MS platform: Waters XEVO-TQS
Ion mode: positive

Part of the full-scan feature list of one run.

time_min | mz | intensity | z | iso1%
1.74 | 459.889 | 1.7e7 | - | -
1.79 | 267.937 | 1.6e7 | - | -
1.85 | 333.671 | 9.3e7 | - | -
1.85 | 268.001 | 1.7e7 | - | -
1.85 | 268.065 | 1.6e7 | - | -
1.90 | 303.652 | 6.7e7 | - | -
1.90 | 304.804 | 2.5e7 | - | -
1.95 | 304.100 | 1.2e8 | - | -
1.95 | 304.036 | 1.2e8 | - | -
1.95 | 304.292 | 1.1e8 | - | -
1.95 | 303.972 | 1.1e8 | - | -
1.95 | 303.908 | 1.1e8 | - | -
1.95 | 303.844 | 1.1e8 | - | -
1.95 | 304.356 | 9.8e7 | - | -
1.95 | 304.996 | 3.4e7 | - | -
1.95 | 304.740 | 2.7e7 | - | -
1.95 | 304.676 | 2.6e7 | - | -
1.95 | 460.337 | 1.6e7 | - | -
2.00 | 460.081 | 1.7e7 | - | -
2.06 | 303.780 | 9.2e7 | - | -
2.06 | 487.667 | 2.2e7 | - | -
2.21 | 305.444 | 2.0e7 | - | -
2.32 | 333.543 | 1.3e8 | - | -
2.32 | 112.085 | 5.4e7 | - | -
2.32 | 111.893 | 5.2e7 | - | -
2.32 | 112.021 | 5.1e7 | - | -
2.32 | 111.957 | 5.0e7 | - | -
2.32 | 112.149 | 4.8e7 | - | -
2.32 | 112.213 | 4.4e7 | - | -
2.32 | 111.829 | 4.2e7 | - | -
2.32 | 111.765 | 4.1e7 | - | -
2.32 | 111.701 | 3.9e7 | - | -
2.32 | 111.637 | 3.5e7 | - | -
2.32 | 112.277 | 2.9e7 | - | -
2.32 | 111.573 | 2.8e7 | - | -
2.58 | 118.101 | 1.9e7 | - | -
2.58 | 117.973 | 1.8e7 | - | -
2.58 | 118.229 | 1.6e7 | - | -
2.69 | 757.769 | 2.7e7 | - | -
2.69 | 757.897 | 2.2e7 | - | -
2.69 | 757.641 | 2.2e7 | - | -
2.69 | 758.025 | 2.2e7 | - | -
2.69 | 758.217 | 2.0e7 | - | -
2.69 | 758.089 | 2.0e7 | - | -
2.69 | 758.857 | 2.0e7 | - | -
2.69 | 757.385 | 2.0e7 | - | -
2.69 | 757.449 | 2.0e7 | - | -
2.69 | 758.793 | 2.0e7 | - | -
2.69 | 758.537 | 1.8e7 | - | -
2.69 | 757.321 | 1.7e7 | - | -
2.69 | 758.345 | 1.7e7 | - | -
2.69 | 759.881 | 1.7e7 | - | -
2.69 | 759.817 | 1.7e7 | - | -
2.69 | 759.945 | 1.6e7 | - | -
2.74 | 757.705 | 2.4e7 | - | -
2.74 | 757.513 | 2.3e7 | - | -
2.74 | 757.577 | 2.2e7 | - | -
2.74 | 757.833 | 2.1e7 | - | -
2.74 | 757.961 | 2.0e7 | - | -
2.74 | 758.281 | 1.9e7 | - | -
2.74 | 758.473 | 1.9e7 | - | -
2.74 | 758.729 | 1.9e7 | - | -
2.74 | 758.153 | 1.8e7 | - | -
2.74 | 758.665 | 1.8e7 | - | -
2.74 | 758.601 | 1.7e7 | - | -
2.74 | 758.985 | 1.7e7 | - | -
2.79 | 361.513 | 1.3e8 | - | -
2.85 | 151.896 | 1.3e8 | - | -
2.85 | 152.024 | 1.3e8 | - | -
2.85 | 152.088 | 1.3e8 | - | -
2.85 | 151.960 | 1.3e8 | - | -
2.85 | 151.768 | 1.3e8 | - | -
2.85 | 151.832 | 1.3e8 | - | -
2.85 | 152.152 | 1.2e8 | - | -
2.85 | 151.640 | 1.2e8 | - | -
2.85 | 151.704 | 1.2e8 | - | -
2.85 | 151.576 | 1.1e8 | - | -
2.85 | 152.216 | 1.1e8 | - | -
2.85 | 152.280 | 8.1e7 | - | -
2.85 | 151.512 | 7.6e7 | - | -
2.85 | 151.448 | 4.1e7 | - | -
2.85 | 152.344 | 3.4e7 | - | -
2.85 | 758.921 | 1.9e7 | - | -
2.85 | 152.856 | 1.7e7 | - | -
2.90 | 174.106 | 2.0e7 | - | -
2.90 | 173.786 | 1.9e7 | - | -
2.90 | 173.914 | 1.8e7 | - | -
3.01 | 513.589 | 2.6e7 | - | -
3.22 | 361.513 | 1.3e8 | - | -
3.22 | 139.479 | 2.2e7 | - | -
3.37 | 140.247 | 1.8e7 | - | -
3.37 | 181.018 | 1.6e7 | - | -
3.43 | 139.991 | 4.4e7 | - | -
3.43 | 139.735 | 4.2e7 | - | -
3.43 | 139.927 | 4.1e7 | - | -
3.43 | 139.863 | 4.0e7 | - | -
3.43 | 140.055 | 3.9e7 | - | -
3.43 | 140.119 | 3.9e7 | - | -
3.43 | 139.799 | 3.8e7 | - | -
3.43 | 139.671 | 3.4e7 | - | -
